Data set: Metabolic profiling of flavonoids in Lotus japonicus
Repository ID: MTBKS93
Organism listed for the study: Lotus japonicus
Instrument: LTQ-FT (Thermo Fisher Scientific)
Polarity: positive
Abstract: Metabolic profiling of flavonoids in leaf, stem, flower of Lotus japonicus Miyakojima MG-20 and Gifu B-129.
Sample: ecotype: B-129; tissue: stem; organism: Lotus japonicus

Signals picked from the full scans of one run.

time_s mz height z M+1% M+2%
2857 1006.3904 8.5e4 1 58 18
2859 854.4372 7.1e4 1 41 13
2859 859.3927 5.3e4 1 37 11
2872 607.2147 6.0e4 1 32 6
2872 378.0350 4.2e4 - - -
2875 805.2910 6.2e4 1 40 12
2875 840.3280 4.6e4 1 47 9
2878 810.9159 9.9e4 - - -
2879 649.2866 7.3e4 1 33 -
2879 651.3020 4.1e4 1 37 -
2885 1123.6763 2.0e5 - - -
2886 376.0380 4.7e4 - - -
2894 378.0350 4.3e4 - - -
2894 376.0380 4.1e4 - - -
2897 900.4943 3.8e4 1 56 16
2898 805.2910 8.1e4 1 43 11
2899 517.1339 1.0e5 1 24 3
2899 840.3279 6.2e4 1 39 11
2900 1059.4995 5.1e4 1 59 18
2907 810.4142 1.2e5 - - -
2924 1213.5595 4.0e4 1 62 21
2925 1191.5777 2.5e5 1 59 24
2926 1125.6829 4.9e4 - - -
2927 376.0380 4.1e4 - - -
2945 811.4174 4.4e4 - - -
2961 563.1393 5.1e4 1 28 -
2962 1110.3801 4.1e4 1 59 -
2963 1075.3430 6.4e4 1 68 20
2964 538.1918 1.5e5 1 27 -
2965 521.1653 7.6e4 1 29 6
2965 543.1472 5.3e4 1 27 -
2966 995.4814 5.3e4 1 52 16
2967 973.4995 4.8e5 1 51 16
2967 486.7507 4.3e4 2 47 -
2968 633.2918 8.6e4 1 36 -
2973 719.4004 8.4e4 1 43 7
2974 737.4111 9.0e4 1 40 -
2974 883.4689 8.3e4 1 55 13
2974 439.3572 6.7e4 1 33 -
2974 597.3788 6.0e4 1 35 8
2974 378.0351 4.8e4 - - -
2974 525.3577 4.4e4 1 33 -
2974 1101.6947 4.2e4 - - -
2976 1027.5108 8.6e4 1 54 21
2976 261.3800 4.5e4 - - -
2976 271.1879 4.0e4 - - -
2977 348.5092 9.5e4 3 52 -
2978 899.4636 3.2e5 1 46 15
2978 522.7529 1.7e5 2 58 -
2979 1045.5195 4.5e6 1 53 17
2979 522.7610 5.3e5 2 48 -
2979 1067.5030 2.7e5 1 57 19
2979 348.5062 1.5e5 3 33 -
2979 348.5117 1.1e5 3 46 -
2979 941.5106 8.5e4 1 50 16
2979 261.3812 7.0e4 - - -
2979 348.8402 6.6e4 - - -
2979 562.7513 6.0e4 2 57 -
2979 1064.4953 5.7e4 2 101 -
2979 376.0381 4.8e4 - - -
2979 271.1879 4.0e4 - - -
2983 870.4329 5.1e4 1 46 11
2988 728.2393 7.4e5 1 34 8
2988 711.2130 2.5e5 1 36 8
2988 733.1948 2.4e5 1 33 8
2988 364.1203 6.2e4 2 28 -
2988 765.1323 4.9e4 1 41 -
2989 1438.4441 7.3e4 1 67 32
2989 1443.3997 4.4e4 1 69 30
2990 773.1265 4.0e4 1 30 54
2990 271.1877 3.8e4 - - -
2996 1124.6797 1.3e5 - - -
2998 394.2070 1.0e5 1 16 -
2998 399.1624 6.8e4 1 19 -
3009 1101.6950 1.1e5 1 69 22
3009 607.2650 1.1e5 1 33 -
3009 1123.6772 4.2e4 1 68 27
3096 820.9898 4.2e4 - - -
3103 820.9906 4.3e4 - - -
3135 820.9906 4.5e4 - - -
3137 811.9232 6.6e4 - - -
3147 820.9914 4.4e4 - - -
3153 304.6414 3.9e4 - - -
3175 304.6412 4.1e4 - - -
3189 820.9892 4.7e4 - - -
3190 304.6412 4.2e4 2 34 -
3220 820.9884 4.5e4 - - -
3229 820.9913 4.7e4 - - -
3231 304.6410 4.3e4 2 34 -
3239 405.2103 3.8e4 2 42 -
3251 820.9912 4.4e4 - - -
3269 820.9888 4.9e4 - - -
3274 304.6412 4.3e4 1 6 -
3284 820.9894 4.5e4 - - -
3302 820.9907 4.6e4 - - -
3330 820.9904 4.7e4 - - -
3332 304.6410 4.3e4 2 35 -
3353 1102.7147 6.1e4 1 36 -
3366 820.9894 4.7e4 - - -
3379 820.9903 4.6e4 - - -
3391 1101.7115 9.0e4 1 69 -
3391 820.9903 4.5e4 1 29 14
3403 304.6404 4.0e4 - - -
